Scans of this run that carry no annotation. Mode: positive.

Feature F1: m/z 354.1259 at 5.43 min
184.109:4 212.109:6 268.096:100 269.101:10 276.092:4 280.065:6 286.105:5 294.102:6 298.073:13 305.079:10 314.086:25 316.087:11 319.098:12 328.102:25 329.103:6 333.110:11 334.098:18 342.119:28

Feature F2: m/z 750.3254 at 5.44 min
336.120:100 337.125:19 437.194:23 438.198:6

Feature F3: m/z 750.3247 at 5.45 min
336.120:100 337.125:20 437.194:22

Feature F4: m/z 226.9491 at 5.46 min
79.051:43 82.979:31 83.973:40 84.995:51 90.975:34 97.995:43 103.006:67 107.084:30 113.967:40 119.958:33 135.077:42 149.058:35 154.158:60 158.999:45 160.993:24 175.023:34 175.142:40 185.103:30 186.969:22 203.031:17 212.107:100 213.117:29

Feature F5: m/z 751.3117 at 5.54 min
336.120:100 337.124:19 338.128:7 437.194:21

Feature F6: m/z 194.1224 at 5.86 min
95.048:6 105.047:7 107.049:45 121.026:5 124.111:9 134.939:5 135.008:6 135.043:100 136.047:14 140.004:6 146.991:5 150.012:6 162.898:7 176.119:5

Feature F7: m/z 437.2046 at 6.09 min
80.949:51 90.978:43 122.944:47 176.893:36 185.893:82 193.085:36 210.177:64 232.915:54 236.934:42 260.924:35 279.958:100 317.027:58 331.221:44 375.253:42

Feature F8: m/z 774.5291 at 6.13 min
90.978:12 157.084:13 158.965:7 174.954:7 191.080:8 200.951:6 226.956:20 298.881:7 304.910:9 308.179:5 362.916:5 366.856:10 366.901:8 368.886:9 377.249:5 378.917:5 384.952:6 409.945:5 420.751:5 432.964:9 437.196:100 438.198:33 486.865:5 502.870:6 560.890:5 586.871:8 676.776:9 737.373:5

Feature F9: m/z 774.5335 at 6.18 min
90.975:11 99.079:5 158.963:15 175.032:6 184.070:5 200.957:21 226.952:35 245.977:5 254.102:8 270.886:7 294.903:6 298.943:6 336.887:7 362.965:5 363.917:5 377.262:8 398.887:6 436.879:11 437.193:100 438.200:27 439.196:8 556.889:5 570.828:11 572.880:9 578.846:5 598.018:7 643.069:7 668.972:8

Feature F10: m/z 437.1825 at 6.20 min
96.042:76 149.021:66 174.987:83 188.997:43 194.918:43 213.162:48 261.145:53 300.909:55 303.117:55 377.257:100 379.131:38 380.274:47 397.285:59 435.287:90

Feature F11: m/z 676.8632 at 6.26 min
140.116:10 159.968:13 170.027:10 184.892:13 200.952:66 203.003:11 264.927:11 265.925:9 266.017:13 312.842:12 317.202:11 334.915:12 336.122:100 336.872:9 336.924:46 337.125:30 338.323:10 339.214:9 340.262:10 358.844:9 374.917:9 404.909:18 437.204:16 444.931:9 458.843:10 506.195:8 634.091:9 674.522:12

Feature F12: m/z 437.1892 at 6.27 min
79.053:10 128.955:19 137.094:8 144.952:8 155.065:9 158.976:18 173.121:9 174.972:9 192.939:5 210.180:9 232.915:10 252.885:10 303.120:8 320.867:9 349.106:11 349.829:14 390.297:5 392.304:10 437.192:100

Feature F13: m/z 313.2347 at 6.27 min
97.100:7 102.091:5 107.965:5 138.087:6 184.115:11 225.044:5 254.130:6 267.866:6 268.096:100 269.097:26 311.134:6

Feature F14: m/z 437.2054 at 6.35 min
90.977:77 135.083:49 140.961:45 158.978:54 174.970:43 176.961:31 185.883:55 198.955:32 211.052:34 233.053:49 303.124:100 369.156:53 387.776:41 434.258:51 435.028:30 435.207:31

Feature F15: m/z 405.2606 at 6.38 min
128.952:7 171.077:6 177.064:6 247.218:11 251.062:8 291.228:6 293.062:9 363.242:6 405.259:100

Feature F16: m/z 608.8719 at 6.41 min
111.008:8 158.961:20 161.014:5 185.885:4 200.952:100 201.954:6 218.960:8 219.130:5 226.951:26 253.098:6 273.180:5 290.934:8 303.193:9 310.849:6 323.074:7 336.930:17 338.921:8 340.283:7 352.261:6 365.199:9 370.160:5 378.916:6 562.268:7 605.368:5 606.540:5 607.300:6

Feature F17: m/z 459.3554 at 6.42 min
122.097:10 141.016:13 160.983:8 184.898:13 185.892:16 254.892:9 317.199:8 339.196:5 444.050:11 447.756:5 459.354:100

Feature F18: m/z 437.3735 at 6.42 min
81.068:51 84.090:90 91.054:68 109.100:63 121.103:56 123.083:75 125.129:66 135.001:54 135.115:54 162.012:73 163.148:63 180.084:63 195.173:68 197.010:88 210.187:70 238.052:46 242.844:49 252.875:80 277.223:68 284.849:66 303.116:56 335.125:54 349.067:58 376.332:54 385.294:58 386.319:47 390.292:100 435.254:64

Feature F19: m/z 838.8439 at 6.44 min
130.157:10 184.072:15 200.946:9 218.928:10 226.951:100 246.029:9 293.137:9 294.935:8 329.194:17 362.923:12 378.932:12 430.913:19 432.772:9 434.858:8 438.975:8 455.217:8 468.920:8 497.332:8 498.898:12 504.836:10 563.288:7 566.001:11 589.813:8 616.803:9 642.821:8 652.596:8 654.642:20 766.787:7

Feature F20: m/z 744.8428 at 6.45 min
90.976:8 128.953:6 162.991:6 184.074:7 200.951:100 203.009:11 216.925:8 226.953:36 265.905:8 273.077:6 304.189:6 328.115:8 328.826:9 336.920:23 360.852:8 377.252:7 384.932:7 396.931:7 426.801:7 437.190:11 446.894:9 519.109:9 520.847:9 540.841:6 562.810:8 577.039:7 741.387:6 743.155:6

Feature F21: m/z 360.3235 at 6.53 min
77.002:8 79.001:14 90.976:100 107.965:8 112.058:7 135.061:8 143.087:8 158.959:12 204.145:11 226.951:11 302.138:8 339.191:4 360.325:19

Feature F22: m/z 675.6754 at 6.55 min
90.974:5 95.087:7 97.101:4 125.100:5 158.968:7 160.967:4 184.172:4 200.952:100 219.214:7 226.952:14 237.221:4 268.944:10 287.132:4 303.307:4 308.091:4 336.049:4 336.120:45 336.924:16 338.346:6 353.169:7 400.904:4 404.918:5 616.416:5

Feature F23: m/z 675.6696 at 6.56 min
83.084:5 121.100:5 128.953:8 129.148:5 149.132:5 163.145:6 170.153:5 194.997:5 200.952:100 202.956:7 216.921:6 226.956:16 234.908:5 255.172:5 264.924:7 321.316:17 322.320:7 336.122:60 336.926:34 337.123:15 338.341:10 339.349:7 367.240:8 404.911:15 445.124:6 514.822:5 553.894:5 673.428:6

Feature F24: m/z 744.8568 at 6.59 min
158.962:14 186.887:4 200.952:100 216.921:5 226.951:17 269.968:6 280.918:5 283.722:5 336.926:28 337.940:7 378.916:8 404.256:7 405.907:7 414.795:5 436.997:7 459.174:4 472.274:7 477.269:5 568.361:7 588.145:5 741.417:5 742.538:4

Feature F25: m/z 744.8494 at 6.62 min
80.954:9 128.953:6 141.073:9 158.965:12 200.952:100 226.953:21 250.174:6 264.934:5 268.918:6 284.930:7 286.873:6 292.860:6 294.865:6 321.865:7 322.250:6 327.104:6 336.927:30 345.148:9 363.100:5 368.895:8 404.914:10 472.897:5 548.943:4 601.506:6 603.545:7 695.522:5 718.792:5 741.454:10

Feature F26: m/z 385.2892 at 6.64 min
97.102:8 175.051:9 193.221:14 271.218:12 307.294:11 315.190:10 317.196:7 383.153:11 385.295:100

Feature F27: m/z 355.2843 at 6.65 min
77.004:17 80.947:12 88.075:6 90.976:9 112.075:6 115.057:8 117.035:8 119.051:8 133.067:10 141.129:10 148.933:7 158.966:11 169.105:10 176.036:5 214.094:11 300.209:10 303.091:8 310.309:7 314.218:7 355.281:100

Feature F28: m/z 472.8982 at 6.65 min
90.976:51 126.968:15 158.969:16 160.976:13 174.949:10 175.108:13 200.954:100 202.954:14 211.037:10 220.057:16 252.875:9 268.938:12 268.996:12 271.096:11 284.926:10 327.298:11 336.135:13 336.933:34 437.192:9 459.316:9 470.285:10 471.335:8

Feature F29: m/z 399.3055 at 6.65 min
128.950:8 165.093:6 185.896:10 226.946:8 233.229:7 237.136:7 269.103:6 296.140:6 303.132:9 379.306:5 397.145:7 399.306:100

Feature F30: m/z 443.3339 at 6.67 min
212.199:7 213.199:8 265.126:6 302.851:7 329.154:5 373.233:7 374.306:9 381.191:6 386.997:8 425.027:5 441.314:11 443.333:100

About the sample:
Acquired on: maXis
This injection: run type: pooled QC; method: polar C18 reverse phase, positive ESI, maXis Q-ToF
Project: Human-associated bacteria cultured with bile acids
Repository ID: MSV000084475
